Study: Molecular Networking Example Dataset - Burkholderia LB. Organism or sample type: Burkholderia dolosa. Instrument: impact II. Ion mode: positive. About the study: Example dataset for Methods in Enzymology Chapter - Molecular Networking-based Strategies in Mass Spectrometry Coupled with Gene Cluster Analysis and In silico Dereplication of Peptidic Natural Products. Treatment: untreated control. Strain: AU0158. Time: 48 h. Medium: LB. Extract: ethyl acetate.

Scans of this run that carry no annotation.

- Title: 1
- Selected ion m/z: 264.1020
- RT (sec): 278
91.0544	9
134.0471	13
160.0507	7
182.0491	61
264.1018	100
//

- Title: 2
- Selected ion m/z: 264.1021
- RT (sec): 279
91.0545	11
120.0805	8
134.0468	27
151.0461	9
160.0520	13
182.0496	92
245.1276	12
264.1020	100
//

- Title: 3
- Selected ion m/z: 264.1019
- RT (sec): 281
91.0533	5
134.0452	18
165.0224	8
182.0493	100
264.1016	39
//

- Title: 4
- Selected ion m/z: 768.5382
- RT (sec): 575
376.2590	42
393.2855	17
395.2329	7
398.2408	100
404.2405	3
582.8583	6
//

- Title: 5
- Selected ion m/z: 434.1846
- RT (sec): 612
107.0849	10
119.0853	100
135.0807	27
144.0253	13
153.0313	7
166.0388	13
185.0126	12
233.0758	3
300.1125	17
367.1505	16
415.2122	16
434.1862	9
//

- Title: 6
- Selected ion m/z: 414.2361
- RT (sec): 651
91.0543	3
119.0852	41
329.1710	10
396.2250	23
414.2350	100
//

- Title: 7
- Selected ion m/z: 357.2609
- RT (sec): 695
74.0597	4
83.0851	3
296.2951	88
357.2610	100
//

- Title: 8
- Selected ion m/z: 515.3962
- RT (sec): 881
71.0849	4
85.1005	7
112.0280	41
131.0013	19
223.0493	29
231.1432	56
295.1949	25
313.2056	19
350.2574	100
387.2428	23
515.3951	42
//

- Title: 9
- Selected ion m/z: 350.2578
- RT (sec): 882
95.0842	10
112.0274	20
131.0009	48
295.1934	40
313.2045	24
350.2566	100
//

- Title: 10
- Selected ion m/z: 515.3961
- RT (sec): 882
71.0848	4
85.1005	6
112.0276	31
121.0325	4
131.0010	16
194.1231	2
231.1423	47
295.1938	23
313.2038	13
350.2566	100
359.2601	3
387.2406	21
515.3931	37
//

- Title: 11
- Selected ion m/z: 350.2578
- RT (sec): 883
112.0279	16
131.0013	48
231.1421	12
295.1939	36
350.2568	100
//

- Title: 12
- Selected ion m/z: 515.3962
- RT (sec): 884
71.0851	5
85.1004	6
112.0277	36
121.0328	3
131.0009	15
194.1227	3
223.0488	28
231.1428	43
295.1936	23
313.2049	17
350.2570	100
387.2413	20
515.3949	39
//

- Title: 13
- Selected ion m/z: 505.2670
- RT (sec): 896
81.0695	2
124.1122	27
136.0526	100
138.0494	17
218.1319	4
505.2682	33
//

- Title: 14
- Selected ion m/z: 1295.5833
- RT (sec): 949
637.3033	12
659.2861	100
660.2906	33
974.9380	4
977.9333	12
1293.5842	15
1295.5830	42
//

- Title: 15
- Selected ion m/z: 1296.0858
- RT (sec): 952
637.3052	3
659.2868	100
660.2903	35
661.2927	7
977.9341	13
1293.5956	3
//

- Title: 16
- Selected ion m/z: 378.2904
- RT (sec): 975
131.0020	73
223.0488	21
341.2388	42
378.2901	100
//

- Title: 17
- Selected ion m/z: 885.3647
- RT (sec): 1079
91.0540	17
119.0855	100
337.0234	3
377.0560	9
455.1017	5
571.1649	5
649.2125	6
689.2432	7
767.2896	5
807.3199	5
885.3674	63
//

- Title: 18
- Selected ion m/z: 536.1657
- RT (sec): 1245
73.0460	29
147.0657	53
149.0449	34
221.0845	15
225.0443	8
281.0513	100
299.0622	58
326.9670	13
341.0167	6
344.9778	9
415.0356	7
503.1075	26
519.1376	13
536.1649	14
//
